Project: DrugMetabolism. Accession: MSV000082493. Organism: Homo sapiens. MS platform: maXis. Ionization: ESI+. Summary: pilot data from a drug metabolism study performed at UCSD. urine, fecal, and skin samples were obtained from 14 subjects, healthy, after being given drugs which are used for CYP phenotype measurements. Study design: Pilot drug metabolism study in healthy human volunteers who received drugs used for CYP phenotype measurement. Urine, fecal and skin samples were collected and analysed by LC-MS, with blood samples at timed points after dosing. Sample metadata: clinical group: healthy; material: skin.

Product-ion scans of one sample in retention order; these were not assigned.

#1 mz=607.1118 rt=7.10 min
# tall (20-100%)
108.0819,117.0877,175.1309,227.2002,228.2047
# medium (5-20%)
87.0398,99.0758,101.0940,109.0884,115.0699,137.1033,157.1209,166.1263,176.1317,204.1570,233.1783,261.1924,291.2197,331.2449,367.2693,411.3617,425.3104,603.9319,605.4719
# short (0-5%)
81.0223,81.0627,82.0637,137.0652,159.1357,204.1148,262.1906,292.2166,389.2800,390.2221,405.2097,605.0555

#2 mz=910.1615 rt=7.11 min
# tall (20-100%)
87.0385,99.0763,101.0909,108.0815,115.0720,117.0875,137.1036,157.1190,159.1353,166.1264,175.1311,195.1469,204.1531,233.1737,262.1966,291.2152,349.2590
# medium (5-20%)
215.1637,224.1681,234.1710,289.2010,291.7167,292.2210,300.2230,309.2306,320.2373,320.7412,367.2665,378.2861,378.7783,387.2951,465.3427,483.3493,541.3892,599.4356,657.4706

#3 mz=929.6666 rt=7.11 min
# tall (20-100%)
175.1313,215.1432,447.2976,563.3764,679.4553,929.6675
# medium (5-20%)
99.0771,108.0796,117.0867,157.1010,157.1236,177.1188,186.1247,216.1682,233.1749,235.1586,244.1646,273.1940,291.2164,301.1964,331.2298,389.2620,505.3425,564.3876,592.4140,621.4152,677.4376,680.4650,737.5092,795.5516,796.5345,853.5934,911.6429,927.1799,927.7103,928.1486

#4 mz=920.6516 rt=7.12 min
# tall (20-100%)
99.0760,101.0913,115.0722,117.0870,157.1029,157.1191,159.1346,175.1307,186.1233,206.1380,215.1446,233.1745,244.1653,273.1856,299.7272,302.2082,302.7090,331.2289,331.7281,360.2464,389.2656,447.2987,505.3391,563.3777,621.4191,679.4592,680.4670,737.5024,795.5433,853.5865,911.6222,916.6149,917.1201,917.6185,917.6879
# medium (5-20%)
738.5007

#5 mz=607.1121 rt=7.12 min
# tall (20-100%)
108.0814,115.0737,117.0878,175.1300,227.2011,228.2035,233.1743
# medium (5-20%)
87.0382,99.0760,137.1061,157.1165,158.1257,166.1269,173.1175,179.1742,195.1415,234.1812,241.2177,291.2177,350.2687,407.3012,411.3673,425.3182,483.3511,541.3860,605.5055
# short (0-5%)
99.0456,116.0763,118.0895,147.1100,215.1521,309.2335,347.2452,367.2603,406.2090,604.4874

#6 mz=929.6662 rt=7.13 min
# tall (20-100%)
175.1284,186.1233,215.1423,233.1743,447.2942,563.3792,621.4160,679.4638,737.4990,795.5408,853.5844,929.6655
# medium (5-20%)
87.0404,99.0756,117.0880,157.0999,177.1195,206.1383,273.1861,291.2125,302.2039,389.2537,467.3078,505.3299,541.4079,564.3809,680.4625,738.4993,796.5516,854.5762,911.6085,926.6866,927.2028,927.6182,927.6979,928.1502

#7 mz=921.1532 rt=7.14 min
# tall (20-100%)
99.0753,101.0927,115.0714,117.0874,157.1177,159.1355,175.1304,186.1220,215.1439,233.1744,244.1642,264.1808,273.1877,291.2175,302.2062,302.7092,331.2277,331.7271,360.2502,389.2550,418.2906,447.2944,505.3378,563.3799,621.4216,622.4205,679.4583,737.4982,795.5424,853.5836,911.6315,917.1210,918.6848
# medium (5-20%)
235.1565,738.5079,917.6805

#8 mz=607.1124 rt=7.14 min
# tall (20-100%)
87.0383,99.0738,101.0918,108.0818,115.0708,117.0866,137.1048,157.1225,166.1263,175.1299,227.2015,228.2047,233.1736
# medium (5-20%)
79.0606,137.0771,159.1378,173.1196,224.1762,235.1909,242.1817,291.2168,307.2625,309.2241,324.2990,367.2671,368.2655,407.3031,411.3805,425.3095,426.3189,483.3474,483.3791,541.3976,604.4790,604.5835,605.4318

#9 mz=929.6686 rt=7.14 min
# tall (20-100%)
175.1311,447.2913,505.3340,621.4163,679.4603,737.5009,795.5540,929.6730
# medium (5-20%)
87.0384,101.0902,115.0738,117.0887,157.1247,159.1339,166.1204,215.1442,233.1705,235.1604,273.1871,302.2084,389.2496,506.3492,563.3742,564.3757,592.4140,680.4640,738.5016,796.5513,853.5748,854.5969,911.6412,921.1345,923.7961,926.6940,927.6799,928.1380

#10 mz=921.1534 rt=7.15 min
# tall (20-100%)
99.0763,101.0915,115.0715,117.0873,157.1026,157.1200,175.1319,186.1223,206.1379,215.1440,233.1736,235.1600,244.1656,273.1863,291.2176,302.2073,302.7101,331.2298,331.7318,360.2516,389.2675,447.2948,476.3311,505.3405,563.3785,621.4229,679.4567,737.5015,738.5113,795.5432,796.5455,853.5850,917.1234,917.6884
# medium (5-20%)
159.1360,918.6857

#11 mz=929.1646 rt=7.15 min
# tall (20-100%)
186.1232,215.1441,929.1658
# medium (5-20%)
87.0381,99.0745,101.0913,117.0860,157.1222,175.1315,177.1165,206.1384,233.1765,235.1603,244.1643,273.1822,302.2102,313.2002,331.2310,389.2521,447.2996,503.3182,505.3377,563.3867,564.3749,621.4178,622.4199,679.4600,737.5137,738.5107,795.5422,853.5803,911.6277,920.6476,925.1367,926.6913,927.2013

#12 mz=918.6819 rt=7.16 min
# tall (20-100%)
81.0247,87.0397,99.0755,101.0922,115.0723,117.0876,157.1008,157.1203,175.1308,186.1236,206.1387,215.1458,233.1730,244.1642,273.1858,291.2175,302.2075,302.7071,331.2183,360.2497,389.2657,447.2952,505.3380,563.3760,621.4188,622.4202,679.4601,680.4620,737.4994,738.5051,795.5425,796.5457,853.5806,854.5935,911.6326,918.6908
